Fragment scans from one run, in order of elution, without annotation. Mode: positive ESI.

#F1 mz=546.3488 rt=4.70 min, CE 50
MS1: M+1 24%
Ion m/z | norm. int.
70.0650 | 100
86.0965 | 16
116.0706 | 16
229.1549 | 18

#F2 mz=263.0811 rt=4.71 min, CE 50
Ion m/z | norm. int.
70.0650 | 100

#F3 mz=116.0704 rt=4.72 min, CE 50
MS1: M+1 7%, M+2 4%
Ion m/z | norm. int.
70.0650 | 100
116.0704 | 21

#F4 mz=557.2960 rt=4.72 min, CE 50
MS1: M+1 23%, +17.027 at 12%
Ion m/z | norm. int.
70.0650 | 52
144.2319 | 13
181.6578 | 21
228.4059 | 100
243.4173 | 15
261.8558 | 14

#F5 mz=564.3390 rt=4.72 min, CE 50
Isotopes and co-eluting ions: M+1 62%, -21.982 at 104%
Ion m/z | norm. int.
70.0651 | 88
122.5570 | 15
133.1378 | 13
175.6589 | 18
228.4105 | 100
311.1021 | 39

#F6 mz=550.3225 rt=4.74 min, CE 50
Ion m/z | norm. int.
58.8957 | 5
70.0651 | 41
84.6110 | 6
94.4991 | 5
157.3925 | 5
175.0079 | 17
228.4178 | 100
288.6520 | 7

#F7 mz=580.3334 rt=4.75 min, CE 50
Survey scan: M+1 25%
Ion m/z | norm. int.
68.0732 | 10
70.0650 | 100
157.0608 | 10
263.1399 | 15

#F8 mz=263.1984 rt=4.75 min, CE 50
Ion m/z | norm. int.
70.0650 | 100

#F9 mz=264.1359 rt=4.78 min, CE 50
Ion m/z | norm. int.
70.0650 | 100
71.0683 | 38

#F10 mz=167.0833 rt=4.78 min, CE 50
Ion m/z | norm. int.
104.0574 | 12
120.0807 | 13
121.0842 | 100

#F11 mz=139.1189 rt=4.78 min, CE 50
Ion m/z | norm. int.
46.0643 | 7
47.0531 | 16
74.0868 | 4
92.1101 | 100

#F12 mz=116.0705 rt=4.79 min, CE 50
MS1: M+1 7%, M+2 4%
Ion m/z | norm. int.
70.0650 | 100
116.0705 | 19

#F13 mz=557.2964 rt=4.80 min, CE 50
Ion m/z | norm. int.
70.0652 | 100
115.9303 | 43
441.4566 | 45
538.3660 | 47

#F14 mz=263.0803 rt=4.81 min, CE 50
Ion m/z | norm. int.
70.0650 | 100
228.4174 | 4

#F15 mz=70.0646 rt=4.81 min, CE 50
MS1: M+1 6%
Ion m/z | norm. int.
41.0383 | 1
43.0542 | 1
68.0494 | 1
70.0650 | 100

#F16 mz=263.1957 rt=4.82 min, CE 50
Ion m/z | norm. int.
70.0651 | 100

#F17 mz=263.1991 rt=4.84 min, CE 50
Ion m/z | norm. int.
70.0650 | 100

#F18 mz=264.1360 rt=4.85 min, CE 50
Ion m/z | norm. int.
70.0650 | 100
71.0683 | 36

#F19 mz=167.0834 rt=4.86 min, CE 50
Ion m/z | norm. int.
104.0575 | 14
120.0808 | 16
121.0843 | 100

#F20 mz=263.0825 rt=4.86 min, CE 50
Ion m/z | norm. int.
70.0650 | 100

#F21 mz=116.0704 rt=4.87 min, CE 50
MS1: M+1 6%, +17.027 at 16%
Ion m/z | norm. int.
70.0650 | 100
116.0705 | 21

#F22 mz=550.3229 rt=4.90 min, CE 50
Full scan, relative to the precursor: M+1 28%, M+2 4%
Ion m/z | norm. int.
70.0651 | 100
135.8463 | 4
136.0760 | 7
263.1398 | 18

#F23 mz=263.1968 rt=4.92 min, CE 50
Ion m/z | norm. int.
70.0650 | 100

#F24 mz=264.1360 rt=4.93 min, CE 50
Ion m/z | norm. int.
70.0651 | 100
71.0684 | 36

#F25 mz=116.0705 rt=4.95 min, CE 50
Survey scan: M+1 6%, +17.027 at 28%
Ion m/z | norm. int.
70.0650 | 100
116.0705 | 21

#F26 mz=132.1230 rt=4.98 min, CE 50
Ion m/z | norm. int.
43.0541 | 3
44.0494 | 14
86.0964 | 100

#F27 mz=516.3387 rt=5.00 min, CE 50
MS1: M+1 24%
Ion m/z | norm. int.
70.0651 | 100
86.0965 | 49
116.0708 | 39
380.8003 | 26

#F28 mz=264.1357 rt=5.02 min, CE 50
Ion m/z | norm. int.
70.0651 | 100
71.0683 | 36

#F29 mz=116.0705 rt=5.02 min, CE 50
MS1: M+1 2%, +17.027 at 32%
Ion m/z | norm. int.
70.0650 | 100
116.0705 | 20

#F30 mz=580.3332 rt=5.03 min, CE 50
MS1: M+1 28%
Ion m/z | norm. int.
70.0650 | 100
263.1399 | 16
371.3359 | 7
436.5220 | 6

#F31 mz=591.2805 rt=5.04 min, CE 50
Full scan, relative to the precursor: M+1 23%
Ion m/z | norm. int.
70.0651 | 100
91.9625 | 32
112.1040 | 32
564.0355 | 37

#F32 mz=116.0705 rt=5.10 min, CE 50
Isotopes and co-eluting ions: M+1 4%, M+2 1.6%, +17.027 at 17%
Ion m/z | norm. int.
70.0650 | 100
116.0706 | 21

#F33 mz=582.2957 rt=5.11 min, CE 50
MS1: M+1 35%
Ion m/z | norm. int.
70.0651 | 100
389.4251 | 14
526.0435 | 12
553.1123 | 12

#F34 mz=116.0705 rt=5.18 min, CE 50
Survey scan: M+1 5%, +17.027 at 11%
Ion m/z | norm. int.
70.0651 | 100
116.0706 | 21

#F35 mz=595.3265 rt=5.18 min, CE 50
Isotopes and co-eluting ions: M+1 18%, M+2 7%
Ion m/z | norm. int.
70.0648 | 52
84.0811 | 45
91.0543 | 81
120.0810 | 51
259.1446 | 98
276.1716 | 100

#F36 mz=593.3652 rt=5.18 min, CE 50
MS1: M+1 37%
Ion m/z | norm. int.
91.0545 | 61
129.1226 | 31
259.1443 | 91
276.1705 | 100
431.2211 | 31

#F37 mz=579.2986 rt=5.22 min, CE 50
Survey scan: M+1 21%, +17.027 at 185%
Ion m/z | norm. int.
86.6352 | 4
195.1134 | 6
228.4176 | 100
276.4185 | 5

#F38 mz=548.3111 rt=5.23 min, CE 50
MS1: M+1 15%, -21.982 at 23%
Ion m/z | norm. int.
70.0651 | 100
144.1683 | 73
369.2095 | 76

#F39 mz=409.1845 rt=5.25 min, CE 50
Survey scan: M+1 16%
Ion m/z | norm. int.
86.0966 | 69
87.0244 | 62
120.0810 | 80
278.3243 | 56
282.9236 | 52
409.1897 | 100

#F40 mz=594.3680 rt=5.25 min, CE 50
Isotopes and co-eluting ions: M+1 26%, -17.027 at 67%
Ion m/z | norm. int.
70.0652 | 70
84.0808 | 71
91.0543 | 100
175.0865 | 56
259.1444 | 81
260.1481 | 76
276.1717 | 100
277.1739 | 44
277.9920 | 38
450.2573 | 40

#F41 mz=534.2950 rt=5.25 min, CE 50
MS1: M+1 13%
Ion m/z | norm. int.
70.0651 | 85
100.8882 | 81
207.8685 | 81
388.6650 | 100

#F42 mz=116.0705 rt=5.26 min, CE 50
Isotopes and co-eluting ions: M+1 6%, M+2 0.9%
Ion m/z | norm. int.
70.0650 | 100
116.0705 | 20

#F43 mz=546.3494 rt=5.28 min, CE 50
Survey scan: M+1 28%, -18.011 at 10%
Ion m/z | norm. int.
57.9344 | 28
70.0650 | 87
86.0965 | 47
94.0566 | 33
116.0709 | 100
135.0255 | 26
229.1540 | 36
426.0399 | 31
514.5955 | 32
527.3807 | 29

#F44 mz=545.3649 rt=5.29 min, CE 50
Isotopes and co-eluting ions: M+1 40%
Ion m/z | norm. int.
70.0652 | 43
72.0806 | 46
84.0809 | 38
86.0970 | 32
109.0996 | 28
127.0864 | 40
151.8413 | 27
155.8377 | 31
211.1449 | 89
228.1708 | 100

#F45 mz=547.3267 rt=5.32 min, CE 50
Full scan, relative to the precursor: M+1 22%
Ion m/z | norm. int.
70.0652 | 75
86.0965 | 61
88.9839 | 37
99.9221 | 40
116.0704 | 49
211.1455 | 42
448.2182 | 100
542.2853 | 42

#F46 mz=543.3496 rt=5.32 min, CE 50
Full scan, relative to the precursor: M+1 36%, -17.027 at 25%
Ion m/z | norm. int.
58.9433 | 51
70.0651 | 100
226.1549 | 65
335.8382 | 47

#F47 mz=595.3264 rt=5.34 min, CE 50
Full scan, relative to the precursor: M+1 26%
Ion m/z | norm. int.
105.9919 | 62
228.4082 | 100
228.4332 | 60
435.6245 | 58
449.2487 | 57
551.3735 | 57

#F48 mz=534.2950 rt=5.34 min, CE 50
Ion m/z | norm. int.
70.0656 | 47
72.0808 | 100
86.0967 | 34
159.1126 | 50
173.1287 | 35

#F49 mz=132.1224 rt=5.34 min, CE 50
Ion m/z | norm. int.
44.0494 | 11
69.0698 | 13
86.0964 | 100

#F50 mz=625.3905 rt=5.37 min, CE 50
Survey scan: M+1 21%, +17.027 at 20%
Ion m/z | norm. int.
70.0652 | 100
112.9651 | 33
213.1234 | 47
431.6730 | 40

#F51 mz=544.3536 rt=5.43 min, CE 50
Ion m/z | norm. int.
70.0649 | 56
72.0809 | 63
84.0806 | 33
86.0961 | 26
125.0711 | 30
209.1295 | 66
210.1311 | 38
211.1443 | 85
226.1552 | 37
227.1554 | 26
228.1706 | 100

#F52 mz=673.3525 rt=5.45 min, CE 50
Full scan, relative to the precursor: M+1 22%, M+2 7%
Ion m/z | norm. int.
120.0956 | 71
252.1749 | 71
291.9473 | 75
326.1381 | 100
356.1568 | 80
414.0545 | 69

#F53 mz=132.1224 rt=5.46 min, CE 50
Ion m/z | norm. int.
44.0494 | 8
69.0698 | 16
86.0963 | 100

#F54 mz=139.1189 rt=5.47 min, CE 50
Ion m/z | norm. int.
44.0486 | 4
47.0531 | 11
74.0865 | 18
92.1101 | 100
139.1193 | 3

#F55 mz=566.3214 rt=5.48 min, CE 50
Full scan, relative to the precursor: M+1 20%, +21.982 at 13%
Ion m/z | norm. int.
70.0649 | 48
72.0808 | 100
159.1125 | 74
389.0670 | 32
521.3552 | 30

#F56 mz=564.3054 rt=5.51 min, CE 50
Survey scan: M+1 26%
Ion m/z | norm. int.
70.0650 | 100
90.9861 | 43
163.8256 | 45

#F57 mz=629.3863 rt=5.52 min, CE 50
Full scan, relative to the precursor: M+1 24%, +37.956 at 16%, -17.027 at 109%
Ion m/z | norm. int.
70.0650 | 100
169.1322 | 48
271.1242 | 37
430.4024 | 34

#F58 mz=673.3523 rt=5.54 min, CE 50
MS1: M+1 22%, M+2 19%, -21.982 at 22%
Ion m/z | norm. int.
71.8782 | 41
228.4011 | 63
228.4306 | 100
270.4709 | 41
379.0351 | 44
516.7686 | 48

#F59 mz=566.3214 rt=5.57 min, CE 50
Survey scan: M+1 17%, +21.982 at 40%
Ion m/z | norm. int.
72.0809 | 12
162.1358 | 7
228.3978 | 45
228.4305 | 100
314.6229 | 9
395.9341 | 8

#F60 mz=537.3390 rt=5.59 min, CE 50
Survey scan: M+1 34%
Ion m/z | norm. int.
70.0651 | 100
106.9849 | 61
127.0743 | 61
454.3492 | 57

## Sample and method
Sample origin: Escherichia coli
Mass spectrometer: Thermo Orbitrap Exploris 240
Material: culture supernatant
Dose: 4x MIC
Time: 4 h
Strain: clinical isolate
Project: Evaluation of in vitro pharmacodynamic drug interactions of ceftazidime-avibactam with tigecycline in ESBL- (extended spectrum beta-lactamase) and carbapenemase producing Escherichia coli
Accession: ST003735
